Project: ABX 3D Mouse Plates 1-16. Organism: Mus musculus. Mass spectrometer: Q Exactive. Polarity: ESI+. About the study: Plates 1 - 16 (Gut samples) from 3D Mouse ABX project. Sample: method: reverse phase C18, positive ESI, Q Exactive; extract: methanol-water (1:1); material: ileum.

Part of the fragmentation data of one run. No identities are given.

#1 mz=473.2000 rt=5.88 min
66.939 3
154.942 27
172.952 32
190.963 8
210.969 19
222.237 4
228.979 27
271.956 3
277.128 4
295.367 3
307.229 4
319.196 40
337.205 29
399.161 4
408.773 3
455.188 29
473.198 100

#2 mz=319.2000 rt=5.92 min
56.965 100
128.984 24

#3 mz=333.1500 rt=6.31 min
55.935 7
66.881 1
70.958 3
71.930 2
72.937 3
79.054 3
90.948 8
91.054 3
93.070 3
108.959 2
116.963 3
128.963 2
142.980 2
146.972 2
146.989 2
165.000 4
165.972 2
179.985 2
180.994 3
201.036 8
203.052 11
213.036 3
215.052 10
227.052 7
261.057 3
275.073 4
279.082 4
281.099 17
282.106 2
283.115 33
285.129 10
289.088 3
329.120 14
331.136 69
333.151 100

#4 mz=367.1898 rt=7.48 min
116.972 43
116.984 29
131.001 26
138.055 5
140.000 5
143.000 8
145.016 22
153.021 5
154.016 4
155.037 6
157.016 16
158.995 34
159.031 5
167.037 6
170.995 8
171.031 4
173.011 59
174.990 61
177.006 45
181.053 23
185.011 16
186.076 7
187.026 17
189.006 73
191.022 23
199.026 7
201.043 6
203.022 8
213.044 5
219.095 4
222.105 4
285.137 9
303.146 100
321.157 57
339.168 24
367.192 5

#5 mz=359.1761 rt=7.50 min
97.939 3
120.066 4
121.067 3
317.179 100
318.182 37
335.188 26
336.193 4

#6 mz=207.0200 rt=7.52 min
113.964 4
115.964 100
116.972 5
133.975 36
148.087 2
156.991 4
165.114 6
165.991 7
184.002 12

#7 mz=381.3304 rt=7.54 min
52.047 4
83.057 4
113.964 26
129.048 26
131.028 5
131.975 6
145.043 23
151.977 7
336.159 8
381.331 100

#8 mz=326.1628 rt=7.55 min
64.946 5
66.891 6
67.885 6
75.945 6
76.075 6
89.060 6
116.972 63
116.985 41
119.891 6
131.000 45
134.996 8
140.000 10
143.000 25
145.016 29
157.016 30
158.995 28
170.995 10
173.011 75
174.990 100
177.006 62
185.011 24
187.027 15
188.185 7
189.006 95
191.021 10
203.022 11
303.147 28
321.158 12

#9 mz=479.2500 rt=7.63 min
71.086 4
134.959 5
158.996 6
164.985 30
166.985 39
173.011 19
174.990 12
177.006 9
189.006 7
190.985 7
193.002 8
199.026 5
203.021 7
205.000 8
208.995 7
209.084 8
261.264 5
263.198 5
313.274 23
313.721 5
314.177 6
330.182 7
331.179 9
387.150 5
387.204 9
404.219 31
405.215 100

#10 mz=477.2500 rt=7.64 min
51.988 3
66.094 3
116.964 5
134.974 4
140.018 3
141.973 3
146.974 19
164.985 92
203.001 6
221.011 16
240.073 4
309.151 8
311.167 7
313.275 7
327.164 13
329.178 51
347.189 20
403.215 100
404.221 9
409.423 4

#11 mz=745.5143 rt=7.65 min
56.956 3
71.046 3
153.894 3
184.074 6
295.196 14
313.205 100
331.215 40
332.220 5
369.232 5
415.238 41
510.695 4
615.409 4
647.090 4
652.207 4

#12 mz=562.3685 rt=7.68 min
55.935 34
72.938 23
73.945 5
90.948 29
113.976 6
127.992 5
128.963 6
129.971 19
131.987 18
133.966 6
151.977 22
155.987 16
165.971 18
167.987 6
170.003 10
183.983 7
194.003 6
237.057 6
238.066 22
250.181 5
251.073 29
252.081 30
255.067 9
256.076 30
265.089 11
266.097 7
269.084 23
270.061 6
270.091 24
283.100 8
284.070 6
306.127 36
307.130 5
308.143 100
309.147 10
326.157 5

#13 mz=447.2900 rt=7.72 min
71.907 4
90.977 5
98.984 38
131.001 4
134.982 6
155.011 70
183.042 100
216.908 4
396.065 4
413.481 4

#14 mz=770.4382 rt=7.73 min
59.991 4
88.998 65
228.813 6
295.194 7
296.731 6
301.211 100
302.217 10
317.010 7
404.159 47
422.171 7
470.110 6
522.495 6
720.978 6
770.432 11

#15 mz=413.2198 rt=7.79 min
116.984 14
131.000 33
143.000 10
145.016 22
153.021 22
157.016 29
166.985 39
167.037 18
169.016 16
171.031 9
174.990 10
181.053 28
185.011 17
189.005 32
195.068 34
199.027 18
203.021 23
205.001 22
209.084 10
213.042 15
217.038 20
223.011 16
223.100 18
231.017 58
233.032 17
235.099 10
241.038 19
245.032 100
259.047 85
273.064 37
287.079 23
336.170 17
338.186 37
356.197 42
371.170 16
413.222 75

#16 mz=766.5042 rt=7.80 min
51.046 5
74.052 6
83.086 7
101.089 6
151.919 6
256.074 8
335.168 11
336.175 100
337.181 50
339.290 51
354.189 10
355.194 34
356.198 7
410.212 11
411.218 7
444.128 8
506.902 8
699.667 8

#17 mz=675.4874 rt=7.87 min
151.045 3
288.354 3
311.150 3
319.195 89
320.198 10
321.210 43
337.205 100
338.209 12
339.221 83
395.246 6

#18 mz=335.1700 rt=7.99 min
53.978 1
55.935 8
72.937 6
77.022 2
90.948 7
151.977 3
165.000 2
165.972 7
183.982 3
215.004 2
215.053 2
237.058 3
241.051 2
243.066 2
255.068 8
275.074 2
277.087 3
278.095 2
281.099 2
283.115 3
331.135 12
332.144 2
333.151 34
335.167 100

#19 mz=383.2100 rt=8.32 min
78.066 4
132.996 12
142.064 4
144.997 9
147.013 6
155.017 11
159.012 9
169.033 9
171.012 5
172.992 23
176.986 46
179.003 4
183.049 17
187.006 55
191.001 100
191.134 5
192.005 11
193.000 7
197.064 9
200.190 5
201.023 37
205.017 48
206.020 6
211.080 5
215.038 8
219.032 6
239.112 6
265.069 7
339.165 26
341.179 29
342.182 9

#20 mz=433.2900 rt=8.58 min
61.037 3
87.949 3
188.107 31
202.122 4
203.118 17
214.123 4
216.140 67
217.141 5
229.003 4
231.150 42
236.099 4
375.206 26
377.222 35
389.226 4
416.257 7
417.259 5
433.285 100

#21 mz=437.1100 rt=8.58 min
61.890 6
71.875 6
71.952 6
72.003 6
113.000 68
119.859 7
169.026 100
170.029 15
184.073 13
293.154 9
437.108 11

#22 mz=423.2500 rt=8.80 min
93.978 5
98.962 5
116.972 35
116.985 29
131.000 30
140.985 5
143.000 11
145.016 31
157.016 9
158.995 25
167.037 10
170.995 11
173.011 66
174.990 98
177.006 49
181.052 26
185.011 20
185.047 8
187.027 21
189.006 100
191.022 9
195.068 22
199.026 20
203.021 40
213.042 8
217.037 10
223.101 7
227.057 7
243.089 7
269.106 6
341.197 48
359.210 82
360.214 8
377.220 38

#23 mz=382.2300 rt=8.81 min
98.975 6
116.972 45
116.984 44
131.001 42
140.985 7
143.000 11
145.016 13
153.022 7
157.016 11
158.996 33
167.037 21
170.893 5
170.995 7
171.032 7
173.011 67
174.990 100
176.081 6
177.006 54
181.053 14
185.011 31
187.026 11
188.141 5
189.006 97
191.022 13
195.068 29
199.026 34
203.021 35
213.041 8
247.275 5
255.091 7
341.199 8
359.210 34
377.219 13

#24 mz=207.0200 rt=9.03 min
113.964 3
115.964 100
116.972 6
124.087 2
133.975 36
148.087 2
156.991 4
165.114 4
165.991 6
184.002 10

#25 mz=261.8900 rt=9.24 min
63.886 85
210.825 100
